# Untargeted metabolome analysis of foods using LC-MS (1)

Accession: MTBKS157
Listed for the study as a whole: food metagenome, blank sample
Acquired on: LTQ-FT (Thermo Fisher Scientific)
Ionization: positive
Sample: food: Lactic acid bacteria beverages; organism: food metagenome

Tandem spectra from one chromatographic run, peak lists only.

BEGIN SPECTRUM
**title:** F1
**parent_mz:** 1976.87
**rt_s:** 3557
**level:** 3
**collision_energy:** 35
1854.6479: I = 145
1868.8940: I = 289
1879.9487: I = 103
1881.3179: I = 90
1883.9534: I = 199
1896.7000: I = 203
1903.4958: I = 97
1905.9075: I = 89
1909.7869: I = 366
1912.9314: I = 178
1914.9822: I = 163
1922.1941: I = 188
1928.8572: I = 104
1930.6501: I = 91
1931.3923: I = 241
1935.7190: I = 264
1936.4387: I = 102
1942.8347: I = 114
1945.4397: I = 313
1947.5833: I = 944
1948.3015: I = 381
1949.6887: I = 89
1951.3806: I = 587
1953.8491: I = 120
1956.6387: I = 112
1957.5071: I = 202
1959.1956: I = 122
1961.2385: I = 185
1962.7073: I = 215
1963.4885: I = 234
1964.5320: I = 804
1969.3462: I = 88
1970.2161: I = 85
1971.4299: I = 153
1973.8259: I = 854
1974.8025: I = 999
END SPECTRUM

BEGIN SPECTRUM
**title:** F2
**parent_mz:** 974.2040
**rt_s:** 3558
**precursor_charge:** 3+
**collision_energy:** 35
731.2681: I = 129
742.4329: I = 97
885.4763: I = 193
898.4953: I = 129
913.9656: I = 180
935.3727: I = 388
1012.1279: I = 119
1040.5514: I = 103
1090.2239: I = 141
1094.7639: I = 117
1151.7003: I = 103
1203.5118: I = 138
1240.8458: I = 242
1346.0242: I = 334
1460.7633: I = 177
1830.2489: I = 118
1908.8401: I = 503
1918.3829: I = 109
1938.8668: I = 126
1943.1014: I = 622
1944.8342: I = 126
1945.6077: I = 118
1958.2737: I = 365
1961.2230: I = 195
1962.3499: I = 95
1965.7836: I = 206
1966.9128: I = 129
1973.0751: I = 215
1973.8077: I = 117
1974.5242: I = 94
1982.2670: I = 999
1984.1189: I = 88
1986.3881: I = 285
1989.3787: I = 218
1991.6849: I = 163
1996.2921: I = 226
END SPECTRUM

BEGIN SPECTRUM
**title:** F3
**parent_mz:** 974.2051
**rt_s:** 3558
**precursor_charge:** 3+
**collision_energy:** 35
731.3854: I = 106
829.1387: I = 92
885.5975: I = 163
897.9529: I = 119
914.2254: I = 208
935.6752: I = 385
1090.6016: I = 273
1151.4045: I = 174
1153.0532: I = 117
1203.5670: I = 97
1241.2008: I = 291
1346.1776: I = 332
1346.8457: I = 160
1347.6011: I = 98
1925.9451: I = 196
1932.2839: I = 98
1941.3910: I = 338
1944.0521: I = 120
1945.7458: I = 183
1946.6185: I = 85
1955.2380: I = 267
1956.9900: I = 219
1963.8450: I = 140
1965.0667: I = 85
1965.8884: I = 458
1972.3552: I = 189
1974.1864: I = 204
1976.1654: I = 281
1982.8342: I = 461
1985.3571: I = 123
1986.4319: I = 183
1988.3298: I = 185
1989.1139: I = 183
1990.7855: I = 205
1995.0466: I = 999
1995.9192: I = 174
END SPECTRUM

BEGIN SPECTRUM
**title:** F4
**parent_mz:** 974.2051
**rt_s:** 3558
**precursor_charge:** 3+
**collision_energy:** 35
1850.8162: I = 66
1868.0170: I = 83
1872.6672: I = 67
1896.8064: I = 150
1917.7074: I = 128
1919.7844: I = 110
1926.9486: I = 83
1932.4631: I = 127
1940.6149: I = 60
1944.0875: I = 131
1953.0413: I = 72
1954.0500: I = 67
1955.0814: I = 71
1957.1222: I = 58
1958.7086: I = 85
1962.0106: I = 152
1962.6750: I = 69
1964.7605: I = 204
1966.1461: I = 56
1970.1980: I = 284
1971.1378: I = 123
1974.0233: I = 121
1977.6907: I = 77
1978.3192: I = 248
1984.2209: I = 102
1985.2211: I = 172
1986.8645: I = 96
1988.4008: I = 182
1990.8556: I = 146
1991.8234: I = 56
1992.7096: I = 62
1993.6371: I = 448
1995.4825: I = 999
1997.7502: I = 147
1998.8148: I = 181
1999.5521: I = 160
END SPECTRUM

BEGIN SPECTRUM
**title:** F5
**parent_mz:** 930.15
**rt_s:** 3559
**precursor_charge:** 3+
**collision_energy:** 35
874.6842: I = 60
941.7134: I = 54
970.4382: I = 80
1831.6687: I = 45
1837.8136: I = 46
1845.5597: I = 44
1871.6594: I = 65
1918.9403: I = 126
1922.2052: I = 89
1923.7449: I = 85
1925.6996: I = 131
1928.5114: I = 121
1933.6555: I = 43
1934.6355: I = 178
1935.8719: I = 40
1941.5255: I = 110
1943.0457: I = 246
1945.8966: I = 999
1948.6438: I = 58
1955.4203: I = 169
1956.1354: I = 211
1958.2058: I = 47
1959.8680: I = 53
1965.4934: I = 86
1968.1010: I = 252
1969.4910: I = 47
1970.7224: I = 57
1972.9006: I = 233
1978.0579: I = 68
1980.8724: I = 54
1986.9558: I = 134
1993.3834: I = 223
1998.9249: I = 103
1999.7230: I = 67
END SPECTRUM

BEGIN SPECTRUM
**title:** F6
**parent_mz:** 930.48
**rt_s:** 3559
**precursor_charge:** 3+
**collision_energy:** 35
1855.0094: I = 65
1872.4813: I = 68
1875.6384: I = 66
1877.9514: I = 273
1892.5636: I = 144
1919.1630: I = 86
1922.9220: I = 68
1925.7664: I = 322
1935.6316: I = 199
1945.3710: I = 452
1952.3074: I = 171
1952.9684: I = 109
1958.3107: I = 123
1959.4514: I = 182
1963.5016: I = 119
1964.3942: I = 411
1965.3710: I = 72
1968.2410: I = 373
1972.0753: I = 67
1972.7235: I = 92
1977.0551: I = 88
1977.8693: I = 124
1979.3268: I = 619
1980.3846: I = 398
1984.0969: I = 999
1985.7985: I = 337
1986.9476: I = 444
1987.6370: I = 422
1988.7526: I = 91
1989.6217: I = 95
1990.4152: I = 153
1991.7968: I = 142
1993.5494: I = 70
1995.9729: I = 455
1997.0276: I = 86
1999.9005: I = 424
END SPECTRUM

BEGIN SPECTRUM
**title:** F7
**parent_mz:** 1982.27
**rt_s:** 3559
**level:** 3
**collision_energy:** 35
1798.3425: I = 135
1810.0254: I = 122
1865.2058: I = 421
1880.4370: I = 160
1882.5625: I = 197
1892.7568: I = 216
1893.4456: I = 371
1899.6841: I = 151
1911.6968: I = 818
1917.4854: I = 124
1922.0862: I = 255
1926.1689: I = 236
1928.1394: I = 197
1928.8606: I = 123
1934.5439: I = 263
1935.4163: I = 218
1942.8735: I = 560
1946.5496: I = 178
1947.5256: I = 300
1950.9888: I = 556
1953.9175: I = 176
1955.1196: I = 139
1959.0535: I = 579
1961.0239: I = 177
1962.4954: I = 126
1963.1846: I = 203
1965.7361: I = 449
1966.6333: I = 999
1969.0649: I = 347
1969.8708: I = 364
1973.3279: I = 215
1975.4368: I = 173
1976.7512: I = 323
1977.6082: I = 360
1979.8513: I = 152
1980.7483: I = 462
END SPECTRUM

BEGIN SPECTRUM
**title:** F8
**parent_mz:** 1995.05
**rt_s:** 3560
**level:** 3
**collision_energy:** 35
1830.3254: I = 85
1870.0647: I = 49
1873.5586: I = 78
1886.0325: I = 55
1891.8857: I = 49
1898.3855: I = 55
1904.0193: I = 152
1907.1328: I = 64
1918.3542: I = 45
1945.6272: I = 165
1947.1724: I = 44
1948.4290: I = 76
1959.3696: I = 182
1960.9077: I = 91
1963.2739: I = 129
1964.9817: I = 341
1965.6865: I = 999
1968.0935: I = 44
1975.9399: I = 45
1976.7810: I = 56
1977.6521: I = 98
1978.9512: I = 605
1981.9348: I = 168
1982.6099: I = 167
1985.0938: I = 585
1986.4463: I = 149
1987.1077: I = 124
1989.9578: I = 160
1993.1660: I = 48
END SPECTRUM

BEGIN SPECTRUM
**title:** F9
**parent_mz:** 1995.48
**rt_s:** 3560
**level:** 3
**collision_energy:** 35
1715.4839: I = 61
1769.8616: I = 188
1852.7192: I = 69
1854.0649: I = 105
1863.6416: I = 61
1874.2129: I = 116
1883.3667: I = 61
1891.1873: I = 206
1906.6062: I = 160
1917.1819: I = 124
1920.9067: I = 68
1922.3752: I = 80
1925.0884: I = 112
1926.0989: I = 436
1932.5774: I = 281
1934.9478: I = 342
1936.4041: I = 74
1943.0459: I = 202
1953.0903: I = 208
1959.0918: I = 326
1961.1501: I = 314
1963.5701: I = 67
1974.6394: I = 182
1976.4036: I = 162
1977.9490: I = 999
1979.0574: I = 116
1979.7693: I = 93
1980.5354: I = 81
1982.4255: I = 396
1983.9546: I = 76
1986.0540: I = 212
1986.8914: I = 157
1987.6587: I = 178
1989.1526: I = 280
1990.3713: I = 459
1992.6382: I = 286
END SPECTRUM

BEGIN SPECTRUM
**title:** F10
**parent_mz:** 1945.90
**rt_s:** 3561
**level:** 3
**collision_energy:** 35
1827.1123: I = 46
1830.2249: I = 204
1832.0435: I = 72
1834.6960: I = 66
1850.7114: I = 47
1859.9490: I = 275
1862.3159: I = 92
1866.0132: I = 223
1872.3062: I = 45
1876.4905: I = 41
1878.3347: I = 209
1882.3723: I = 382
1891.4524: I = 48
1892.5193: I = 88
1894.6790: I = 297
1896.1995: I = 71
1899.9392: I = 55
1900.6377: I = 149
1907.1807: I = 97
1908.1362: I = 80
1911.5479: I = 79
1917.5103: I = 191
1918.6177: I = 70
1921.0452: I = 95
1922.5120: I = 356
1923.3127: I = 67
1927.5137: I = 175
1935.7693: I = 121
1937.0212: I = 311
1939.8093: I = 677
1940.9307: I = 999
1942.4236: I = 133
1943.3687: I = 717
END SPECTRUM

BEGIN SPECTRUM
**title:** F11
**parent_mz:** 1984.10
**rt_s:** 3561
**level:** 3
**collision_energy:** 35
1662.7200: I = 101
1803.6516: I = 137
1872.5217: I = 101
1873.5996: I = 278
1884.1675: I = 100
1886.8027: I = 396
1889.9072: I = 157
1892.4878: I = 78
1895.5930: I = 310
1896.3105: I = 66
1905.0452: I = 91
1912.6536: I = 111
1916.5474: I = 99
1918.2747: I = 142
1922.2749: I = 323
1925.5659: I = 470
1930.5110: I = 93
1941.1201: I = 84
1943.0139: I = 116
1945.9602: I = 111
1947.6909: I = 462
1952.6841: I = 172
1955.1946: I = 110
1957.2117: I = 837
1958.6736: I = 100
1959.9922: I = 112
1961.9275: I = 256
1963.8960: I = 132
1964.8943: I = 944
1965.7576: I = 118
1966.7800: I = 90
1972.0164: I = 999
1972.7271: I = 171
1974.2571: I = 371
1977.6921: I = 709
1981.2168: I = 189
END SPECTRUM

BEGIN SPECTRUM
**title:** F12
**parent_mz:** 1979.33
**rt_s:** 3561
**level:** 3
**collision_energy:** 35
1788.0020: I = 43
1890.7188: I = 55
1911.0847: I = 68
1913.1187: I = 428
1921.6223: I = 338
1925.0923: I = 328
1927.9849: I = 46
1928.8069: I = 999
1932.8113: I = 118
1947.9888: I = 52
1956.8997: I = 70
1959.6848: I = 59
1970.0662: I = 199
1975.7654: I = 68
1977.7563: I = 46
END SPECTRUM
